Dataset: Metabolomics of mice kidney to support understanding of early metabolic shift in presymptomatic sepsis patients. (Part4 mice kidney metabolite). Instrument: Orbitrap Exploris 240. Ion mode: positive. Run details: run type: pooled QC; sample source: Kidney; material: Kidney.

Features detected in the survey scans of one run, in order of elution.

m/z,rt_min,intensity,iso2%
334.180,6.49,9.1e5,-
649.869,6.49,6.1e5,-
117.070,6.49,5.9e5,-
841.423,6.49,4.2e5,-
624.986,6.49,4.1e5,-
625.843,6.49,3.9e5,-
812.983,6.49,3.4e5,-
205.083,6.49,3.4e5,-
356.161,6.49,3.4e5,-
575.807,6.49,2.7e5,-
569.377,6.51,1.2e6,-
308.161,6.51,1.1e6,-
285.124,6.51,8.5e5,-
430.244,6.51,7.4e5,-
373.281,6.51,7.4e5,-
839.005,6.51,6.5e5,-
470.297,6.51,5.0e5,-
420.757,6.51,4.1e5,-
781.819,6.51,3.8e5,-
489.310,6.51,3.0e5,-
753.708,6.51,3.0e5,-
675.167,6.51,2.8e5,-
567.334,6.51,2.7e5,-
316.128,6.51,2.5e5,-
492.818,6.52,1.9e6,-
683.854,6.52,1.1e6,-
584.311,6.52,7.7e5,-
317.147,6.52,6.2e5,-
822.775,6.52,5.3e5,-
776.104,6.52,5.0e5,-
808.421,6.52,4.8e5,-
781.150,6.52,3.7e5,-
726.760,6.52,3.1e5,-
425.222,6.52,2.7e5,-
260.161,6.53,1.6e6,-
636.357,6.53,1.2e6,-
533.349,6.53,1.2e6,-
603.001,6.53,1.0e6,-
401.287,6.53,1.0e6,-
309.145,6.53,9.6e5,-
316.212,6.53,9.2e5,-
166.086,6.53,8.7e5,-
446.260,6.53,8.6e5,-
497.620,6.53,8.3e5,-
745.926,6.53,8.1e5,-
409.242,6.53,6.3e5,-
72.081,6.53,6.1e5,-
130.086,6.53,5.2e5,-
310.174,6.53,4.4e5,-
477.769,6.53,4.0e5,-
347.707,6.53,4.0e5,-
790.661,6.53,3.8e5,-
665.291,6.53,3.5e5,-
414.249,6.53,3.2e5,-
588.018,6.53,2.7e5,-
386.719,6.54,2.1e6,-
409.724,6.54,1.6e6,-
297.127,6.54,1.5e6,-
491.251,6.54,9.8e5,-
288.192,6.54,9.4e5,-
526.961,6.54,8.2e5,-
484.276,6.54,6.3e5,-
534.296,6.54,6.3e5,-
660.602,6.54,6.1e5,-
670.425,6.54,6.0e5,-
578.952,6.54,5.9e5,-
586.301,6.54,5.7e5,-
486.256,6.54,5.6e5,-
587.683,6.54,5.6e5,-
174.149,6.54,5.4e5,-
660.352,6.54,5.4e5,-
673.358,6.54,5.3e5,-
508.238,6.54,4.7e5,-
477.519,6.54,4.6e5,-
571.962,6.54,4.4e5,-
725.909,6.54,4.3e5,-
185.128,6.54,3.5e5,-
328.708,6.54,3.3e5,-
90.055,6.54,2.9e5,-
656.409,6.54,2.9e5,-
641.363,6.54,2.8e5,-
787.913,6.55,2.2e6,-
256.166,6.55,1.2e6,-
657.431,6.55,1.2e6,-
366.202,6.55,9.1e5,-
601.288,6.55,8.8e5,-
296.158,6.55,8.5e5,-
682.380,6.55,7.9e5,-
681.674,6.55,6.1e5,-
388.184,6.55,5.7e5,-
682.130,6.55,5.6e5,-
658.699,6.55,4.2e5,-
625.341,6.55,3.9e5,-
909.504,6.55,3.9e5,-
679.413,6.55,3.8e5,-
702.374,6.55,3.6e5,-
487.254,6.55,3.2e5,-
581.325,6.55,2.9e5,-
782.931,6.56,1.7e6,-
554.539,6.56,1.2e6,-
580.293,6.56,1.1e6,-
554.288,6.56,1.0e6,-
345.213,6.56,8.5e5,-
503.325,6.56,7.8e5,-
690.132,6.56,7.6e5,-
700.902,6.56,6.4e5,-
689.881,6.56,5.4e5,-
252.166,6.56,4.9e5,-
496.319,6.56,3.6e5,-
417.169,6.56,3.3e5,-
253.152,6.57,1.3e6,-
434.947,6.57,1.2e6,-
651.917,6.57,1.2e6,-
347.172,6.57,1.1e6,-
364.227,6.57,1.0e6,-
478.774,6.57,8.8e5,-
488.308,6.57,6.6e5,-
594.350,6.57,5.2e5,-
575.323,6.57,4.4e5,-
764.459,6.57,3.5e5,-
201.123,6.57,3.5e5,-
573.847,6.57,3.1e5,-
364.188,6.57,2.6e5,-
578.359,6.58,2.0e6,-
260.161,6.58,1.9e6,-
132.102,6.58,1.6e6,-
332.218,6.58,1.4e6,-
509.201,6.58,1.2e6,-
775.406,6.58,1.2e6,-
282.142,6.58,1.1e6,-
487.219,6.58,9.6e5,-
620.339,6.58,9.1e5,-
716.642,6.58,6.4e5,-
354.200,6.58,5.8e5,-
716.391,6.58,4.6e5,-
667.341,6.58,4.4e5,-
327.137,6.58,3.7e5,-
371.235,6.59,2.1e6,-
703.900,6.59,1.7e6,-
697.705,6.59,1.1e6,-
741.463,6.59,1.0e6,-
874.831,6.59,9.7e5,-
295.165,6.59,9.5e5,-
469.602,6.59,9.4e5,-
874.631,6.59,7.8e5,-
875.032,6.59,7.8e5,-
694.720,6.59,7.3e5,-
738.651,6.59,6.7e5,-
875.231,6.59,6.0e5,-
738.401,6.59,5.8e5,-
542.799,6.59,5.6e5,-
729.028,6.59,5.6e5,-
729.194,6.59,5.3e5,-
743.387,6.59,4.9e5,-
514.372,6.59,3.9e5,-
769.266,6.59,3.8e5,-
399.261,6.59,3.5e5,-
516.315,6.59,2.5e5,-
489.275,6.61,2.0e6,-
511.794,6.61,1.6e6,-
302.208,6.61,1.4e6,-
368.216,6.61,1.4e6,-
558.832,6.61,1.2e6,-
644.909,6.61,1.1e6,-
430.276,6.61,9.1e5,-
651.706,6.61,8.7e5,-
415.219,6.61,7.8e5,-
687.385,6.61,7.5e5,-
636.702,6.61,7.4e5,-
324.190,6.61,6.8e5,-
490.287,6.61,6.0e5,-
500.765,6.61,5.5e5,-
497.480,6.61,5.1e5,-
846.469,6.61,5.0e5,-
171.113,6.61,5.0e5,-
670.413,6.61,3.8e5,-
771.434,6.61,3.7e5,-
581.807,6.61,3.6e5,-
522.339,6.61,2.7e5,-
637.078,6.62,1.9e6,-
433.748,6.62,1.9e6,-
331.989,6.62,1.3e6,-
256.166,6.62,1.3e6,-
680.412,6.62,1.2e6,-
549.783,6.62,1.1e6,-
446.240,6.62,9.9e5,-
296.158,6.62,9.4e5,-
358.174,6.62,8.5e5,-
712.869,6.62,7.8e5,-
288.192,6.62,6.1e5,-
546.268,6.62,4.6e5,-
368.161,6.62,4.1e5,-
247.144,6.62,3.7e5,-
772.427,6.62,3.4e5,-
688.389,6.62,3.3e5,-
619.814,6.62,3.1e5,-
709.385,6.62,2.7e5,-
478.266,6.63,2.1e6,-
794.921,6.63,1.9e6,-
255.132,6.63,1.2e6,-
